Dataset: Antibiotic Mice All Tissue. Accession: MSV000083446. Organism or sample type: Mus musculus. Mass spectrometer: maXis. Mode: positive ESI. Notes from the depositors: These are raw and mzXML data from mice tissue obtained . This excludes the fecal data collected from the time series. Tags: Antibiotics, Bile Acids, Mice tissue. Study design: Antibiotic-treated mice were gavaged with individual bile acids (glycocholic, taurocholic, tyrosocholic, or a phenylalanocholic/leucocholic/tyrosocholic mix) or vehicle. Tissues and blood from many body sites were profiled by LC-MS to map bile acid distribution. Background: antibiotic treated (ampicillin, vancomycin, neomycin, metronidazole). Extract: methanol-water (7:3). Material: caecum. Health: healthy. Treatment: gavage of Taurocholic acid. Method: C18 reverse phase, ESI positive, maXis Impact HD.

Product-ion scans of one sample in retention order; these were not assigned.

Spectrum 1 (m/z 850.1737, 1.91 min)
Mass,Abund
127.0531,46
197.0337,47
227.1080,42
229.1516,999
230.1563,147
231.1349,55
231.1715,259
257.1675,44
265.1116,56
366.1581,76
414.1300,43
509.0076,43
532.2720,44
622.0318,80

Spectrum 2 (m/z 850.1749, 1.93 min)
Mass,Abund
86.0925,59
127.0494,47
132.1080,47
168.0679,83
204.0897,96
210.0997,52
228.1691,55
229.1530,999
230.1553,176
231.1676,362
275.0899,46
304.9763,55
325.1176,46
376.2047,50
466.0430,52
622.0273,99

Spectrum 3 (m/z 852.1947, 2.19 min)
Mass,Abund
105.0665,52
125.0148,43
168.0674,129
175.1077,42
181.0499,42
204.0853,70
231.1686,999
232.1740,133
274.0847,46
287.1677,46
334.0820,50
366.1342,70
367.1371,54
395.0640,44
436.1197,42
622.0297,224
685.6843,54
786.1063,42

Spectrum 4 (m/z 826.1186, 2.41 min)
Mass,Abund
138.0532,42
145.0517,32
168.0687,36
186.0743,62
188.0711,703
189.0540,36
189.0744,52
204.0861,172
205.0983,347
206.0976,38
366.1417,44
622.0292,999
623.0370,88

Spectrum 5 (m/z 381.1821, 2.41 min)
Mass,Abund
136.0634,88
162.0767,127
188.0560,52
192.0513,38
206.0688,76
234.0627,156
235.1465,53
252.0309,31
252.0719,999

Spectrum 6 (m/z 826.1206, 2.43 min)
Mass,Abund
138.0561,31
146.0604,40
188.0689,396
189.0730,77
204.0860,117
205.0971,215
206.1003,33
621.9648,59
622.0291,999
623.0405,141

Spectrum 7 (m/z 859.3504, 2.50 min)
Mass,Abund
138.0555,61
145.0476,144
163.0602,561
168.0672,87
173.0933,173
186.0758,72
204.0870,999
205.0909,89
274.0929,113
292.0968,72
325.1145,127
366.1381,399
502.2737,66
528.1890,175
532.2654,114
690.2463,102
704.3468,502
705.3411,125

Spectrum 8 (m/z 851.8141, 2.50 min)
Mass,Abund
163.0631,238
167.0341,173
168.0625,210
187.0780,70
204.0846,999
208.0531,97
222.0995,78
229.1521,413
231.1641,136
233.1459,82
256.0827,87
274.0912,942
275.0972,121
292.1011,702
366.1387,570
367.1428,121
528.1791,76
658.2436,89

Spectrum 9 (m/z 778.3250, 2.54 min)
Mass,Abund
85.0306,80
138.0525,82
145.0500,210
163.0608,358
164.0629,82
168.0668,148
173.0910,235
186.0743,112
204.0871,999
274.1378,95
325.1153,82
366.1397,473
367.1457,91
501.2696,152
532.2580,139
533.2632,79
704.3436,282
705.3565,121

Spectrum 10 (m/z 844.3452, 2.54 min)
Mass,Abund
138.0514,127
145.0494,91
163.0581,385
168.0697,95
173.0876,85
186.0727,132
204.0864,999
205.0859,111
274.1429,80
295.0984,113
325.1082,153
366.1382,328
528.1888,120
529.1919,72
532.2595,108
533.2684,66
704.3439,381
705.3503,144

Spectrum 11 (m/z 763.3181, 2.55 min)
Mass,Abund
138.0552,146
145.0519,137
163.0585,327
168.0675,73
173.0907,322
186.0756,113
187.0742,70
204.0864,999
205.0870,193
274.1387,68
329.1856,123
366.1390,266
367.1439,75
431.2161,68
501.2688,109
532.2570,121
704.3434,433
705.3451,110

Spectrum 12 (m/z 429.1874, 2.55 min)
Mass,Abund
86.0976,49
88.0419,48
97.0258,53
98.0612,132
110.0625,66
120.0785,70
127.0897,43
134.0282,50
136.0611,999
137.0621,106
138.0735,40
144.0660,458
145.0691,40
148.0411,56
166.0545,54
200.0913,53
203.0994,40
212.1023,57

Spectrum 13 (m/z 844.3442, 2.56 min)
Mass,Abund
163.0606,503
168.0646,63
173.0903,223
186.0772,149
204.0855,999
274.1362,99
295.0984,90
325.1129,155
366.1346,304
367.1361,74
431.2039,62
501.2718,63
528.1885,151
532.2501,60
616.2493,69
690.2288,70
704.3410,466
705.3452,145

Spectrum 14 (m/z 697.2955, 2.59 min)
Mass,Abund
84.0472,95
109.0309,87
127.0398,129
138.0565,179
163.0580,223
168.0648,248
173.0934,304
186.0766,140
204.0858,999
205.0892,124
208.0609,95
274.1401,252
316.0790,126
324.1438,94
329.1722,123
366.1393,213
501.2612,88
532.2720,95

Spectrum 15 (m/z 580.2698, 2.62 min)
Mass,Abund
93.0319,75
129.0660,107
136.0674,66
174.0913,74
181.0967,110
185.0926,62
195.0796,108
195.1119,73
209.0877,70
212.0989,110
213.1239,999
214.1281,177
222.0836,98
236.1058,84
240.0987,249
244.1068,65
327.0340,65
368.1612,150

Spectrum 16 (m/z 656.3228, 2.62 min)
Mass,Abund
97.0270,37
127.0397,110
136.0723,32
137.0618,31
138.0580,36
145.0465,75
162.0562,32
173.0932,41
187.1435,999
188.1453,108
215.1353,348
216.1400,35
218.1051,35
255.0950,41
257.1413,47
332.2192,88
368.1912,31
410.2321,44

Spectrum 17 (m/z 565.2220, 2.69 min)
Mass,Abund
129.1053,42
134.0961,999
135.1011,128
185.0963,45
195.1151,72
196.1156,45
197.1256,380
198.1293,108
223.1077,106
224.1124,49
242.1189,41
265.1162,64
349.1434,162
367.1422,96
385.1659,151
386.1732,42
417.1579,40
475.1658,41

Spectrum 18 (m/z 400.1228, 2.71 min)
Mass,Abund
86.0963,124
110.0733,94
120.0817,72
133.0521,145
147.1098,110
161.0455,301
162.0519,134
175.1176,76
176.0707,931
177.0744,109
178.0515,999
179.0512,220
185.1608,78
188.0340,102
191.1014,91
193.0721,81
213.1220,73
220.0562,258

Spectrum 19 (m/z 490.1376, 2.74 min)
Mass,Abund
86.0978,105
133.0656,186
136.0774,247
146.0585,222
152.0746,102
155.0827,68
161.0592,999
162.0626,167
170.0795,77
187.1047,72
193.0846,310
197.1359,74
199.1082,73
208.1123,108
212.1260,71
213.1188,94
230.1321,99
235.1398,102

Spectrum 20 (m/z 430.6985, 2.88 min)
Mass,Abund
116.0694,72
136.0769,999
137.0804,131
175.1208,110
195.0860,114
199.1815,101
203.1016,527
204.1002,78
215.1378,82
221.1206,81
224.1094,81
239.1023,149
252.1046,129
271.1381,83
309.1275,112
337.1946,97
365.1960,81
380.1633,110

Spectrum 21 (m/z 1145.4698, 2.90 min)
Mass,Abund
204.0863,100
233.1459,104
265.1236,65
348.1562,55
366.1422,97
405.0770,51
479.2508,71
497.2615,999
498.2596,184
499.2245,65
499.2686,178
529.1934,51
659.3147,121
660.3080,52
821.3586,183
822.3733,85
823.3669,57
983.4205,185

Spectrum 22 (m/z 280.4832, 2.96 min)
Mass,Abund
86.0995,106
110.0728,999
115.0847,95
116.0694,86
120.0818,153
130.0819,74
134.0946,77
136.0750,170
147.1109,93
149.0826,77
175.1189,133
178.0478,93
178.1331,113
187.0980,77
194.0953,92
221.0998,187
223.1600,80
239.1109,89

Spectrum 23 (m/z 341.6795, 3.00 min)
Mass,Abund
86.0976,155
110.0718,999
111.0733,89
120.0803,75
136.0756,58
145.0278,82
156.0730,139
177.0514,199
187.1111,67
207.0866,98
212.0905,95
221.1045,150
235.0810,62
249.0972,71
252.1080,191
253.0946,136
306.1165,196
324.1313,165

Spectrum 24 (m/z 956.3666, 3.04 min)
Mass,Abund
127.0433,94
187.1077,166
204.0853,155
243.1341,59
271.0816,53
279.1277,88
288.1562,62
338.0867,55
383.2124,77
408.1754,64
410.1529,60
552.2352,64
559.1312,59
566.2258,56
682.2478,83
682.3482,999
683.3549,298
684.3640,153

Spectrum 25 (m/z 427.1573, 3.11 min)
Mass,Abund
83.0498,46
84.0788,54
110.0723,61
116.0717,50
120.0835,45
128.0754,54
132.1001,52
134.1017,73
141.1017,52
150.0772,999
151.0793,65
152.1376,50
178.0877,113
182.1191,60
184.1026,54
187.1073,218
215.1391,126
271.1028,71

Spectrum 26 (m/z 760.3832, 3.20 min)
Mass,Abund
101.0719,285
159.0769,197
214.1557,197
242.1475,124
286.1385,130
287.1326,999
288.1391,179
346.2083,88
357.1761,153
397.1697,157
400.2195,352
414.1974,88
457.2430,211
474.2552,244
554.2597,108
572.2656,162
643.3040,195
760.3826,127

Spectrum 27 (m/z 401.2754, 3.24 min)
Mass,Abund
86.0956,268
100.0719,237
110.0693,106
127.0887,94
136.0750,144
145.0268,92
157.1301,94
167.1528,285
168.1367,348
173.0945,124
182.1541,111
185.1659,168
189.1243,179
195.1479,587
196.1163,101
199.1784,246
213.1582,999
281.2184,91

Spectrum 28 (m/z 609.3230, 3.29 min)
Mass,Abund
101.0719,222
136.0755,143
182.1272,146
183.1176,83
193.0943,58
200.1392,298
210.1224,99
228.1337,113
237.1225,999
238.1267,175
265.1183,246
282.1429,84
292.1264,174
327.1998,189
365.1830,59
393.1765,430
394.1746,98
492.2464,86

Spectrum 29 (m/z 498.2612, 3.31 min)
Mass,Abund
120.0849,193
121.0847,183
136.0769,178
145.0496,103
156.0796,222
173.1274,93
175.1197,114
177.0558,159
189.0850,97
191.1165,103
202.0980,97
213.0924,140
213.1236,999
214.1201,115
230.1230,103
233.1656,480
261.1580,161
495.2972,156

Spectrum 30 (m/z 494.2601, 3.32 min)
Mass,Abund
116.0665,463
120.0812,433
130.0508,505
136.0784,802
156.0825,418
161.0844,467
213.1165,813
215.1394,547
217.0731,426
229.2037,501
249.1555,463
251.0732,764
265.0837,627
295.1722,623
317.1150,429
338.1857,426
421.2212,414
466.2659,999

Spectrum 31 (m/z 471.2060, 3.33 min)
Mass,Abund
86.0974,99
104.0511,75
120.0794,74
131.1188,141
136.0799,69
156.1010,82
169.1362,60
175.1167,126
183.1111,129
201.1222,999
202.1281,96
229.1173,137
229.1532,488
230.1527,79
269.1271,100
279.0959,106
386.2093,63
435.2051,149

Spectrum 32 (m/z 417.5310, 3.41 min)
Mass,Abund
86.0986,137
110.0719,448
136.0747,999
137.0762,155
155.0747,143
178.1353,185
185.1682,155
188.0707,129
199.1777,130
201.1184,326
202.0764,252
213.1580,129
221.1016,134
223.1566,197
230.0738,225
244.1284,185
251.1519,303
255.0625,214

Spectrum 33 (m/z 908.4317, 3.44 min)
Mass,Abund
204.0858,44
228.1290,46
246.1431,173
247.1456,42
261.1222,104
304.1064,43
340.1884,43
366.1382,44
375.1839,43
385.1676,47
389.1859,125
506.1938,64
506.2599,999
507.2611,339
508.2730,63
773.3471,47
791.3369,44
908.4394,224

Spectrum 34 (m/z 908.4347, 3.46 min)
Mass,Abund
190.0480,102
222.0735,92
229.1455,93
246.1462,99
249.1184,102
271.0682,81
286.1055,129
334.1223,87
368.1017,106
375.1866,83
379.1451,86
389.1799,258
489.2404,93
493.2819,178
506.2637,999
507.2592,331
791.3575,93
908.4318,281

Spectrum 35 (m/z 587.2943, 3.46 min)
Mass,Abund
120.0811,656
121.0856,118
129.1012,91
147.0738,119
177.0532,90
183.1493,255
211.1443,104
213.1225,217
249.1223,965
250.1199,104
277.1168,999
310.1748,104
339.2389,92
399.2207,93
430.1897,383
449.2397,205
449.7441,140
468.2810,215

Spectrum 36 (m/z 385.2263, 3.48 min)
Mass,Abund
143.1171,60
159.1151,76
169.1333,140
171.1126,325
183.1490,250
185.0928,72
197.1282,172
203.1013,999
204.1059,101
211.1439,121
240.1341,657
241.1359,63
258.1436,202
259.1498,53
268.1629,66
337.1861,87
339.2057,88
355.1975,84

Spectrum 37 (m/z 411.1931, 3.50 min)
Mass,Abund
86.0980,198
106.0463,186
110.0719,114
130.0646,224
156.0746,94
159.0905,999
160.0906,99
170.0582,92
171.0711,94
187.0840,159
187.1408,84
201.1226,87
216.0958,86
227.1134,95
238.0835,91
244.1120,180
273.1206,114
313.1278,128

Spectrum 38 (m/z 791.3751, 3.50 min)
Mass,Abund
101.0710,156
116.0754,61
120.0784,68
130.0860,64
175.1176,64
177.0515,72
187.1079,999
221.1329,137
229.0953,80
334.0903,71
357.1695,119
377.1807,276
378.1720,61
415.2026,340
475.2369,72
543.2575,71
605.2767,127
791.3653,74

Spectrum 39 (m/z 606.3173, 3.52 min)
Mass,Abund
136.0754,174
169.1359,45
187.1448,49
197.1310,49
211.1424,40
215.1380,999
216.1445,109
229.1524,83
233.1238,34
244.1296,195
265.1161,214
265.1464,41
293.1121,292
294.1092,49
313.1758,54
314.2075,62
323.1583,51
331.1878,42

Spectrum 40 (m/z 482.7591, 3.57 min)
Mass,Abund
86.0973,55
116.0707,40
120.0801,76
158.0946,35
175.0975,33
175.1147,59
184.0759,44
187.1430,999
188.1469,119
210.0909,35
213.0872,77
215.1384,559
216.1403,60
230.1300,34
396.1848,39
425.2142,135
426.2185,73
444.2100,41

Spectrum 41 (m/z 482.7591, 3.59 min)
Mass,Abund
101.0715,45
115.0866,54
120.0815,43
142.1205,47
177.0509,58
187.1431,999
188.1451,140
215.1378,231
220.0937,57
223.1077,43
226.1183,168
227.1207,38
248.1326,39
276.1416,44
321.1541,35
373.1835,38
374.1860,38
425.2112,45

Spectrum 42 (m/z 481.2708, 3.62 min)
Mass,Abund
120.0831,224
175.1226,157
177.0525,219
185.1615,178
187.1111,172
187.1431,999
199.1773,212
213.1592,219
215.1039,164
215.1390,264
217.1191,162
220.0961,197
226.1177,277
237.1211,156
251.1495,143
308.1974,517
322.2117,283
373.1863,386

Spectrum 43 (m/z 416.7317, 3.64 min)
Mass,Abund
102.0571,258
130.0864,149
131.0835,326
141.1018,390
147.1116,302
159.0929,981
170.0569,148
173.0903,200
187.1070,145
201.0842,370
215.1402,287
243.1418,144
288.1178,999
288.1727,201
289.1198,145
316.1693,168
333.1880,776
334.2010,159

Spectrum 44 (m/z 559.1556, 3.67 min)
Mass,Abund
101.0763,52
146.0592,80
147.0463,55
147.0758,51
162.0544,999
163.0567,134
177.0539,87
190.0496,318
196.1501,48
201.1203,49
208.0585,134
214.1566,51
221.1306,86
229.1548,84
269.1445,98
287.1621,49
297.1501,67
329.1761,53

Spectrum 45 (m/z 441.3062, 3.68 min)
Mass,Abund
84.0469,50
86.0981,93
104.1086,95
120.0799,57
147.0459,234
169.1346,52
183.1160,44
184.0736,501
185.0670,33
187.1440,54
199.1788,120
204.1033,94
205.1029,85
206.1171,66
215.1386,999
216.1398,150
227.1700,33
277.1884,33

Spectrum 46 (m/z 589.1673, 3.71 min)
Mass,Abund
136.0733,96
162.0544,999
163.0617,107
177.0567,214
188.0332,992
189.0409,115
190.0465,273
191.0543,74
206.0422,119
208.0539,71
209.1023,70
213.1286,81
215.1408,297
222.0749,264
232.0642,69
235.1022,71
321.2241,72
323.0968,71

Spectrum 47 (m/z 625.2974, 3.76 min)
Mass,Abund
120.0809,53
187.1074,287
188.1098,50
222.0989,62
235.1063,50
263.1416,46
264.1371,50
274.1174,114
292.1280,92
411.2023,57
412.2143,37
455.9877,51
477.9875,75
540.0064,168
541.0129,60
558.0145,46
622.0279,999
623.0306,360

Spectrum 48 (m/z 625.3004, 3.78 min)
Mass,Abund
116.0691,57
120.0829,74
187.1078,204
204.0878,51
222.0947,84
251.1375,57
263.1365,159
274.1192,48
279.1342,45
281.1470,50
299.1606,78
317.1687,50
415.9637,50
477.9817,70
540.0035,170
558.0216,55
622.0300,999
623.0328,388

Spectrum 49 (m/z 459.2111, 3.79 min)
Mass,Abund
110.0692,34
117.0367,34
141.1003,36
145.0276,203
146.0308,33
147.0445,54
149.0627,46
150.0567,31
161.0609,33
177.0536,999
178.0560,109
229.1282,54
245.0655,30
248.1337,60
265.1543,42
269.1444,33

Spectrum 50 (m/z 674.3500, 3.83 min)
Mass,Abund
120.0790,41
158.0922,34
186.0871,183
190.0512,49
220.0647,32
229.1539,999
230.1538,127
263.1347,31
268.0770,37
299.1682,48
330.2079,75
341.1519,34
449.1165,36
555.2928,31

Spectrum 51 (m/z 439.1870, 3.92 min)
Mass,Abund
110.0752,115
119.0490,117
120.0828,132
137.0617,693
147.0443,999
148.0500,136
173.1288,100
177.0536,122
201.0541,270
204.1022,535
221.1306,136
256.0573,113
265.0850,108
293.0760,107
323.0875,153
325.1059,112
352.1237,170
422.1631,130

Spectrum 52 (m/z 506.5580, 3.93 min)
Mass,Abund
120.0783,80
175.1200,83
197.0833,64
215.1371,72
228.0468,704
243.1328,66
256.0432,530
257.0466,79
270.1830,61
274.0489,288
331.0730,999
332.0732,146
333.0763,116
416.2657,165
458.2788,83
461.2821,68
486.2663,64
504.2782,776

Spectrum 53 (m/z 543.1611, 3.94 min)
Mass,Abund
120.0803,73
136.0755,79
146.0604,999
147.0437,94
147.0623,98
162.0549,301
174.0523,233
187.0983,54
190.0466,54
192.0661,261
193.1628,53
207.1074,68
208.0602,67
215.1414,81
229.1483,74
234.1162,68
246.1428,48
287.1299,59

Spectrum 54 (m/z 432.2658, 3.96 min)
Mass,Abund
84.0819,169
86.0968,347
120.0786,98
129.1017,355
136.0747,999
147.1115,216
187.1072,300
199.1785,174
215.1021,478
229.1521,253
249.1575,269
260.1956,375
263.1364,104
279.0972,401
284.1255,171
328.1907,241
378.1613,225
412.2184,108

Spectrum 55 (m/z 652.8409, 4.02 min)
Mass,Abund
86.0981,264
120.0800,201
207.0639,263
215.1343,161
229.1512,162
233.1627,160
263.1388,605
276.0664,219
282.1357,254
300.1941,202
371.1409,906
389.1516,999
390.1564,187
395.2198,343
423.2120,484
536.2205,301
536.2927,228
537.3028,210

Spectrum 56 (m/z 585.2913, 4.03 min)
Mass,Abund
116.0728,45
120.0798,80
122.0603,70
126.0538,59
138.0546,199
166.0496,999
167.0523,126
170.1139,37
181.0972,54
213.1230,43
251.1376,46
263.1302,38
295.1634,220
296.1680,52
297.1581,34
323.1624,41
541.2650,54
585.2943,155

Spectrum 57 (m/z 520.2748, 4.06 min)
Mass,Abund
116.0685,152
120.0848,286
130.0682,87
132.1041,97
147.1102,93
162.0553,999
163.0574,200
177.0561,182
187.1447,260
190.0510,199
207.0609,103
211.1427,176
212.1344,106
240.1337,446
241.1319,104
258.1471,164
263.1396,131
264.1433,141

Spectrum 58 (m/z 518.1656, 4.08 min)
Mass,Abund
109.0260,40
110.0737,42
120.0802,77
145.0270,103
162.0546,999
163.0365,34
163.0589,99
177.0529,262
178.0587,132
190.0488,256
191.0764,32
205.0844,43
208.0604,194
240.1353,39
271.0586,596
272.0647,146
304.1515,32
339.1888,40

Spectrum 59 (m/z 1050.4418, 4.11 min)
Mass,Abund
183.0639,108
186.0782,99
204.0818,163
207.0583,106
332.1251,113
352.1064,108
513.1911,167
538.2514,96
642.2678,177
643.2679,110
651.3596,106
660.2534,153
740.3121,129
832.3162,165
833.3067,125
945.4024,236
946.4134,179
1050.4402,999

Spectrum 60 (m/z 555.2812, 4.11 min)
Mass,Abund
86.0993,66
120.0828,53
136.0392,999
137.0421,134
146.0566,53
187.1062,90
221.1263,191
222.1340,92
249.1194,60
265.1568,253
266.1545,69
267.1680,71
273.1193,70
293.1502,55
295.1685,102
511.2575,127
512.2355,69
555.2773,64

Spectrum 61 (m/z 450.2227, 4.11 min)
Mass,Abund
111.0776,57
116.0697,298
120.0815,999
137.0986,56
146.0623,76
154.0629,62
160.0948,165
162.0525,128
197.1380,76
216.1077,57
228.0455,57
254.0072,68
256.1298,57
259.1663,79
263.1336,81
271.0025,68
337.0842,62
364.1467,63

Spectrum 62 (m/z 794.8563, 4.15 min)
Mass,Abund
201.1192,261
230.0726,540
235.1172,504
247.1275,757
345.1036,999
361.1732,856
362.1741,302
441.1638,348
458.1865,577
459.1772,320
476.1945,930
559.2374,430
572.2547,316
589.2828,340
626.2685,332
690.3256,479
691.3307,335
713.3007,286

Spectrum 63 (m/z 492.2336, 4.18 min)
Mass,Abund
86.0977,150
110.0674,58
116.0719,118
120.0809,999
121.0643,81
121.0855,212
158.1208,81
166.0662,87
177.0556,58
184.0689,130
209.1279,166
229.1500,71
230.1592,66
233.1643,436
234.1746,61
235.1225,65
261.1559,123
299.2271,56

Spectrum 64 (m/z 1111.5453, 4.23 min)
Mass,Abund
177.0587,81
207.0635,133
369.1205,106
460.2569,74
462.2670,522
463.2739,148
478.2643,74
480.2762,999
481.2803,346
482.2817,117
498.2904,849
499.2873,219
500.2840,99
516.2996,319
599.2662,71
599.3651,188
1031.6105,105
1032.6021,100

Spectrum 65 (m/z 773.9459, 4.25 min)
Mass,Abund
126.0196,49
208.0637,31
337.2487,40
462.2720,188
463.2680,90
464.2678,31
480.2784,999
481.2789,272
482.2763,72
498.2887,233
499.2887,65
500.2920,36
516.3020,83

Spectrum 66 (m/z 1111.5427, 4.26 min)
Mass,Abund
207.0633,314
208.0661,89
286.0941,75
294.2316,75
462.2708,462
463.2697,107
464.2617,73
478.2433,77
480.2766,999
481.2777,282
498.2878,932
499.2823,413
500.2831,148
516.2953,126
594.2327,110
599.3541,206
615.3024,95
852.7264,84

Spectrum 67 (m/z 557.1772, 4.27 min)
Mass,Abund
126.0237,42
136.0361,52
146.0594,999
147.0603,80
162.0551,223
174.0548,215
175.0584,45
190.0521,108
192.0664,128
222.0734,130
337.2582,34
462.2720,63
536.2394,48
554.2402,45

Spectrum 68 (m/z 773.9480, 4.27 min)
Mass,Abund
85.0304,62
148.0533,56
177.0594,94
207.0598,95
238.0694,57
311.0818,62
334.0930,105
462.2704,184
463.2677,77
466.2929,57
480.2817,999
481.2835,350
482.2811,70
498.2851,215
499.2890,82
516.3032,124
553.2317,62
608.2834,58

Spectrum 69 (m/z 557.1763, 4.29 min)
Mass,Abund
120.0826,48
126.0222,44
136.0389,72
146.0601,999
147.0653,51
162.0539,254
174.0564,246
190.0168,30
190.0487,155
191.0578,37
192.0652,89
222.0770,94
246.0726,35
300.0971,34
554.2415,41
555.2396,43

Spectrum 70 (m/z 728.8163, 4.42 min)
Mass,Abund
132.0854,105
132.0988,157
136.0765,87
137.0774,75
159.0928,999
170.0570,73
187.1074,786
206.0926,72
207.0671,119
258.1424,173
274.1149,257
285.1066,91
301.1545,111
302.1128,525
318.1781,512
319.1824,236
433.2104,123
649.2654,85

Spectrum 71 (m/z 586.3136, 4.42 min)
Mass,Abund
86.0992,160
120.0813,261
145.0960,189
147.1144,101
166.0505,72
173.0928,160
185.1631,999
186.1680,89
207.0641,77
213.1596,301
263.1367,117
295.2229,77
296.1962,74
309.1518,73
314.2003,70
347.2317,91
452.2238,71
470.2301,127

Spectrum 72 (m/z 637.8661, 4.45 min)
Mass,Abund
86.0971,93
116.0694,102
136.0746,122
199.1437,188
199.1813,543
213.1238,73
213.1573,76
215.1378,153
227.1738,999
229.1501,80
263.1411,135
303.1735,82
326.2407,736
327.2443,176
362.2098,72
397.3150,96
425.3094,271
489.2942,97

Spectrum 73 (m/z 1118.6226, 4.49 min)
Mass,Abund
177.0526,48
207.0697,52
227.1796,40
326.2412,57
369.1163,61
425.3093,39
531.2565,999
532.2599,310
533.2669,39
560.3842,52
588.3692,102
589.3687,45
685.4284,56
694.3219,200
695.3245,113
793.3912,43
972.5515,41
1118.6260,525

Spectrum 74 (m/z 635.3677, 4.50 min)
Mass,Abund
136.0767,73
199.1421,135
199.1808,563
200.1866,64
215.1372,233
227.1748,999
228.1783,88
263.1391,62
281.2209,55
312.2249,74
326.2443,579
327.2456,108
362.2092,90
397.3106,67
425.3121,278
426.3103,66
489.3134,68
588.3744,65
